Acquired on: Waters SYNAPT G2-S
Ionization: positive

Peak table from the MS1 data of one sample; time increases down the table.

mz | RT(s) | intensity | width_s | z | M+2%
305.209 | 479 | 2.9e2 | 44 | - | -
221.164 | 479 | 2.3e2 | 43 | - | -
100.510 | 484 | 7.3e2 | 51 | - | -
253.141 | 484 | 5.8e2 | 24 | - | -
116.972 | 484 | 3.6e2 | 44 | - | -
174.082 | 484 | 3.1e2 | 48 | - | -
230.144 | 484 | 3.1e2 | 20 | - | -
309.205 | 484 | 3.0e2 | 36 | - | -
149.133 | 484 | 2.1e2 | 28 | - | -
137.965 | 484 | 1.8e2 | 33 | - | -
124.965 | 487 | 1.4e3 | 98 | - | -
308.192 | 487 | 1.1e3 | 16 | - | -
117.960 | 487 | 1.1e3 | 52 | - | -
283.188 | 487 | 1.0e3 | 20 | - | -
351.215 | 487 | 7.6e2 | 28 | - | -
325.198 | 487 | 6.1e2 | 28 | - | -
185.115 | 487 | 4.8e2 | 106 | - | -
171.099 | 487 | 4.7e2 | 44 | - | -
466.298 | 487 | 4.3e2 | 33 | - | -
157.084 | 487 | 3.5e2 | 72 | - | -
119.089 | 487 | 2.8e2 | 48 | - | -
255.118 | 487 | 2.7e2 | 31 | - | -
280.096 | 487 | 2.6e2 | 56 | - | -
110.071 | 487 | 2.4e2 | 28 | - | -
218.108 | 487 | 2.3e2 | 51 | - | -
101.965 | 487 | 2.2e2 | 52 | - | -
167.987 | 487 | 2.1e2 | 28 | - | -
235.206 | 487 | 2.0e2 | 24 | - | -
249.183 | 491 | 1.7e3 | 15 | - | -
156.043 | 491 | 4.6e2 | 76 | - | -
251.162 | 491 | 4.2e2 | 51 | - | -
221.117 | 491 | 3.4e2 | 41 | - | -
311.255 | 491 | 3.1e2 | 20 | - | -
136.113 | 491 | 2.8e2 | 31 | - | -
286.310 | 495 | 1.6e3 | 16 | - | -
241.178 | 495 | 1.6e3 | 20 | - | -
271.188 | 495 | 1.5e3 | 16 | - | -
207.111 | 495 | 5.3e2 | 41 | - | -
261.183 | 495 | 2.6e2 | 20 | - | -
329.208 | 499 | 8.9e2 | 16 | - | -
436.343 | 499 | 8.6e2 | 33 | - | -
321.204 | 499 | 7.7e2 | 23 | - | -
126.960 | 499 | 5.7e2 | 84 | - | -
158.097 | 499 | 2.9e2 | 56 | - | -
123.092 | 499 | 2.2e2 | 20 | - | -
133.064 | 503 | 1.3e3 | 113 | - | -
670.376 | 503 | 2.8e2 | 28 | - | -
165.113 | 503 | 2.5e2 | 28 | - | -
243.120 | 507 | 4.6e2 | 40 | - | -
263.198 | 512 | 1.3e3 | 12 | - | -
273.166 | 512 | 7.9e2 | 35 | - | -
236.167 | 512 | 7.0e2 | 56 | - | -
220.112 | 512 | 5.7e2 | 32 | - | -
720.922 | 515 | 1.4e3 | 29 | - | -
277.213 | 524 | 1.8e3 | 20 | - | -
232.129 | 524 | 1.4e3 | 29 | - | -
717.946 | 527 | 1.6e3 | 42 | - | -
665.911 | 527 | 1.2e3 | 20 | - | -
657.364 | 532 | 2.0e3 | 20 | - | -
511.831 | 544 | 1.9e3 | 12 | - | -
313.214 | 544 | 1.8e3 | 17 | - | -
619.437 | 548 | 6.5e2 | 40 | - | -
315.229 | 552 | 1.0e3 | 17 | - | -
226.159 | 552 | 5.6e2 | 56 | - | -
171.149 | 556 | 1.8e3 | 165 | - | -
305.245 | 556 | 1.7e3 | 20 | - | -
575.411 | 556 | 7.4e2 | 24 | - | -
307.224 | 556 | 5.1e2 | 28 | - | -
374.303 | 556 | 4.5e2 | 28 | - | -
295.152 | 556 | 2.2e2 | 28 | - | -
473.344 | 561 | 1.3e3 | 16 | - | -
224.029 | 561 | 9.0e2 | 56 | - | -
236.168 | 561 | 7.6e2 | 81 | - | -
770.850 | 561 | 5.7e2 | 20 | - | -
233.078 | 561 | 5.6e2 | 56 | - | -
517.369 | 561 | 3.7e2 | 36 | - | -
277.177 | 561 | 3.7e2 | 84 | - | -
258.821 | 561 | 3.5e2 | 52 | - | -
164.931 | 561 | 3.0e2 | 33 | - | -
244.845 | 561 | 3.0e2 | 28 | - | -
257.100 | 561 | 2.9e2 | 28 | - | -
199.181 | 564 | 1.2e3 | 127 | - | -
279.094 | 564 | 1.0e3 | 73 | - | -
200.863 | 564 | 1.0e3 | 56 | - | -
282.221 | 564 | 7.8e2 | 63 | - | -
289.153 | 564 | 7.4e2 | 40 | - | -
350.255 | 564 | 7.0e2 | 36 | - | -
247.166 | 564 | 6.4e2 | 72 | - | -
355.244 | 564 | 5.4e2 | 32 | - | -
332.332 | 564 | 5.3e2 | 56 | - | -
375.213 | 564 | 5.3e2 | 56 | - | -
338.342 | 564 | 4.8e2 | 20 | - | -
388.851 | 564 | 4.2e2 | 97 | - | -
235.131 | 564 | 4.1e2 | 41 | - | -
445.294 | 564 | 4.0e2 | 16 | - | -
241.178 | 564 | 3.9e2 | 61 | - | -
284.815 | 564 | 3.6e2 | 28 | - | -
427.213 | 564 | 3.6e2 | 28 | - | -
149.082 | 564 | 3.5e2 | 48 | - | -
336.837 | 564 | 3.3e2 | 41 | - | -
